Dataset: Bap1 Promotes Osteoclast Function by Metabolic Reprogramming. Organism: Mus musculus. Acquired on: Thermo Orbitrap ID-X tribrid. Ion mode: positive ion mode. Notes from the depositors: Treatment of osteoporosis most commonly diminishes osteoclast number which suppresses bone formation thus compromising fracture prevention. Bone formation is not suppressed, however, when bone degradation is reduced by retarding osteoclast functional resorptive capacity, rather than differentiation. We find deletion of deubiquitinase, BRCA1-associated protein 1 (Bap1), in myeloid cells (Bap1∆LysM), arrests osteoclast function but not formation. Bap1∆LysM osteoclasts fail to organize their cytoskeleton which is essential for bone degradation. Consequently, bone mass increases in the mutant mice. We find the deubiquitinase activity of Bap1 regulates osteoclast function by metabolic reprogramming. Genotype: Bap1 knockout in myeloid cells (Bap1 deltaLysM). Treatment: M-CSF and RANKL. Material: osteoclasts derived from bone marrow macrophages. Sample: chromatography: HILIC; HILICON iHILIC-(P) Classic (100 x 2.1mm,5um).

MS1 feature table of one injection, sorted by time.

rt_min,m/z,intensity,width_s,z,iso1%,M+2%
2.84,158.118,2.4e4,20,-,-,-
2.84,142.061,1.3e4,15,-,-,-
2.84,201.087,1.2e4,46,-,-,-
2.84,193.143,1.2e4,35,-,-,-
2.84,302.196,9.2e3,13,-,-,-
2.84,438.379,8.7e3,29,-,-,-
2.84,334.223,8.5e3,22,-,-,-
2.84,706.538,7.7e3,13,-,-,-
2.84,177.097,6.0e3,17,-,-,-
2.87,298.097,2.0e4,46,-,-,-
2.87,152.082,1.8e4,45,-,-,-
2.87,179.107,1.6e4,47,-,-,-
2.87,196.083,8.9e3,11,-,-,-
2.90,269.197,5.2e4,16,-,-,-
2.90,85.076,2.9e4,13,-,-,-
2.90,294.155,1.5e4,26,-,-,-
2.90,191.104,1.1e4,44,-,-,-
2.90,768.554,1.1e4,33,-,-,-
2.90,129.077,1.0e4,40,-,-,-
2.90,448.290,1.0e4,11,-,-,-
2.90,150.091,9.6e3,24,-,-,-
2.90,170.092,8.5e3,20,-,-,-
2.90,380.228,8.3e3,22,-,-,-
2.90,203.183,8.3e3,11,-,-,-
2.90,304.175,7.6e3,9,-,-,-
2.90,180.138,6.6e3,16,-,-,-
2.90,294.191,6.0e3,18,-,-,-
2.90,224.128,6.0e3,15,-,-,-
2.90,230.248,6.0e3,13,-,-,-
2.90,92.033,5.9e3,18,-,-,-
2.90,249.149,5.3e3,17,-,-,-
2.90,380.337,4.8e3,24,-,-,-
2.90,350.217,4.5e3,9,-,-,-
2.90,168.102,4.3e3,7,-,-,-
2.93,276.181,1.4e4,22,-,-,-
2.93,148.087,1.3e4,40,-,-,-
2.93,74.060,1.1e4,47,-,-,-
2.93,84.044,1.0e4,37,-,-,-
2.93,152.057,9.5e3,13,-,-,-
2.93,154.086,8.6e3,22,-,-,-
2.93,404.264,8.4e3,18,-,-,-
2.93,193.122,8.2e3,33,-,-,-
2.93,253.191,8.1e3,22,-,-,-
2.93,348.238,7.5e3,24,-,-,-
2.93,126.091,7.5e3,20,-,-,-
2.93,209.128,7.1e3,20,-,-,-
2.93,161.096,5.7e3,22,-,-,-
2.93,157.061,5.4e3,17,-,-,-
2.93,203.082,5.0e3,13,-,-,-
2.96,244.191,1.5e4,46,-,-,-
2.96,154.123,1.5e4,17,-,-,-
2.96,297.181,1.1e4,20,-,-,-
2.96,169.086,1.1e4,37,-,-,-
2.96,213.113,9.8e3,18,-,-,-
2.96,183.102,9.2e3,40,-,-,-
2.96,431.214,8.9e3,13,-,-,-
2.96,136.112,7.8e3,29,-,-,-
2.96,192.102,6.8e3,15,-,-,-
2.96,96.056,5.8e3,15,-,-,-
2.96,155.082,5.8e3,17,-,-,-
2.96,255.109,5.4e3,15,-,-,-
2.99,241.155,1.4e5,7,-,-,-
2.99,105.045,7.6e4,13,-,-,-
2.99,226.082,1.5e4,17,-,-,-
2.99,189.087,1.2e4,37,-,-,-
2.99,210.087,1.0e4,33,-,-,-
2.99,306.191,9.8e3,38,-,-,-
2.99,352.124,8.5e3,24,-,-,-
2.99,215.128,8.2e3,38,-,-,-
2.99,734.569,7.7e3,20,-,-,-
2.99,283.175,6.6e3,18,-,-,-
2.99,200.128,6.1e3,9,-,-,-
2.99,438.269,5.7e3,20,-,-,-
2.99,99.092,5.0e3,16,-,-,-
3.02,244.264,1.3e4,13,-,-,-
3.02,398.203,9.8e3,7,-,-,-
3.02,202.109,8.9e3,38,-,-,-
3.02,269.211,7.2e3,37,-,-,-
3.02,119.060,5.9e3,13,-,-,-
3.02,520.233,4.9e3,11,-,-,-
3.02,416.215,4.8e3,15,-,-,-
3.05,123.067,1.2e4,42,-,-,-
3.05,288.005,8.5e3,26,-,-,-
3.05,139.112,8.4e3,18,-,-,-
3.05,122.098,8.1e3,24,-,-,-
3.05,164.092,8.0e3,26,-,-,-
3.05,213.149,7.9e3,38,-,-,-
3.05,131.048,7.5e3,31,-,-,-
3.05,73.076,7.4e3,18,-,-,-
3.05,260.149,5.8e3,17,-,-,-
3.09,91.029,1.3e5,22,-,-,-
3.09,299.208,1.2e5,15,1,18,-
3.09,123.081,8.0e4,11,-,-,-
3.09,187.108,2.2e4,33,-,-,-
3.09,139.087,1.3e4,40,-,-,-
3.09,272.150,1.3e4,44,-,-,-
3.09,210.043,1.2e4,29,-,-,-
3.09,108.056,1.0e4,46,-,-,-
3.09,211.133,1.0e4,40,-,-,-
3.09,212.074,1.0e4,13,-,-,-
